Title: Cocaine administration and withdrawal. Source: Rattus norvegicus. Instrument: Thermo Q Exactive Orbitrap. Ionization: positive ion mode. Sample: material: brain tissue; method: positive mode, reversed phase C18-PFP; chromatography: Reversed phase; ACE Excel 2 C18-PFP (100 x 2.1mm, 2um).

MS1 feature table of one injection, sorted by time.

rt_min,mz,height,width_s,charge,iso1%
0.62,290.9,1.4e5,2,-,-
0.62,562.8,1.1e5,3,1,48
0.62,426.8,1.1e5,2,1,30
0.62,646.6,1.1e5,3,-,-
0.62,662.6,1.1e5,4,1,38
0.62,462.8,8.6e4,2,-,-
0.62,730.6,8.6e4,3,1,55
0.62,587.7,8.3e4,3,-,-
0.62,714.5,8.1e4,2,1,63
0.62,648.7,7.4e4,4,-,-
0.62,603.7,7.1e4,2,1,58
0.62,109.0,7.1e4,2,-,-
0.62,344.9,6.9e4,2,-,-
0.62,716.6,6.9e4,2,-,-
0.62,580.7,6.6e4,3,-,-
0.62,798.6,6.4e4,3,-,-
0.62,746.4,6.4e4,3,1,53
0.62,374.9,5.8e4,2,-,-
0.62,503.9,5.7e4,3,-,-
0.62,596.7,5.5e4,3,-,-
0.62,655.7,5.0e4,4,-,-
0.62,732.6,4.9e4,4,-,-
0.62,966.8,4.8e4,3,-,-
0.62,687.7,4.8e4,3,-,-
0.62,480.8,4.7e4,2,-,-
0.62,598.7,4.5e4,2,-,-
0.62,816.4,4.1e4,3,-,-
0.62,80.3,4.1e4,3,-,-
0.62,619.8,4.0e4,3,-,-
0.62,495.9,3.9e4,3,-,-
0.62,458.9,3.8e4,3,-,-
0.62,613.7,3.7e4,3,-,-
0.62,634.9,3.7e4,3,-,-
0.62,616.9,3.2e4,3,-,-
0.62,502.8,3.2e4,4,-,-
0.62,232.1,1.1e5,3,-,-
0.62,394.9,8.6e4,2,-,-
0.62,916.7,7.0e4,2,-,-
0.62,367.9,7.0e4,2,-,-
0.62,920.3,6.9e4,2,-,-
0.62,889.4,6.9e4,2,-,-
0.62,814.7,6.9e4,4,-,-
0.62,284.0,6.5e4,2,-,-
0.62,690.5,6.4e4,2,-,-
0.62,711.8,6.1e4,2,-,-
0.62,747.3,6.0e4,2,-,-
0.62,645.5,5.7e4,3,-,-
0.62,911.0,5.7e4,3,-,-
0.62,748.3,5.6e4,3,1,71
0.62,930.0,5.6e4,4,-,-
0.62,678.8,5.5e4,3,-,-
0.62,539.8,5.5e4,2,1,54
0.62,571.8,5.5e4,3,-,-
0.62,605.9,5.4e4,4,-,-
0.62,428.7,5.4e4,4,-,-
0.62,451.9,5.3e4,2,-,-
0.62,784.3,5.3e4,3,-,-
0.62,435.9,5.2e4,3,-,-
0.62,512.6,5.1e4,3,1,39
0.62,573.0,5.0e4,4,-,-
0.62,611.9,5.0e4,3,-,-
0.62,873.2,5.0e4,4,-,-
0.62,612.9,5.0e4,4,-,-
0.62,578.0,5.0e4,4,-,-
0.62,200.2,4.9e4,4,-,-
0.62,606.9,4.9e4,3,-,-
0.62,876.7,4.8e4,4,-,-
0.62,535.8,4.8e4,3,-,-
0.62,599.7,4.7e4,4,-,-
0.62,677.7,4.7e4,2,-,-
0.62,384.0,4.7e4,2,-,-
0.62,902.7,4.6e4,3,-,-
0.62,530.1,4.6e4,3,-,-
0.62,750.2,4.2e4,3,-,-
0.62,628.9,4.2e4,3,-,-
0.62,990.0,4.1e4,2,-,-
0.62,960.7,4.1e4,3,-,-
0.62,536.5,4.0e4,2,-,-
0.62,688.8,3.6e4,3,-,-
0.62,847.9,3.6e4,3,1,72
0.62,583.7,3.6e4,3,-,-
0.62,769.0,3.3e4,3,-,-
0.63,296.9,1.5e5,1,-,-
0.63,280.9,1.4e5,1,-,-
0.63,189.2,1.2e5,3,-,-
0.63,900.9,1.0e5,2,1,42
0.63,865.7,9.2e4,4,1,68
0.63,946.2,9.1e4,3,1,84
0.63,974.3,9.0e4,2,1,41
0.63,881.0,9.0e4,3,1,70
0.63,890.0,8.9e4,3,-,-
0.63,744.9,8.7e4,3,-,-
0.63,526.6,8.7e4,3,-,-
0.63,913.0,8.7e4,4,1,74
0.63,877.7,8.5e4,3,-,-
0.63,982.3,8.5e4,3,-,-
0.63,942.1,8.4e4,1,1,77
0.63,959.0,8.4e4,2,-,-
0.63,840.1,8.4e4,3,1,78
0.63,581.5,8.1e4,2,1,44
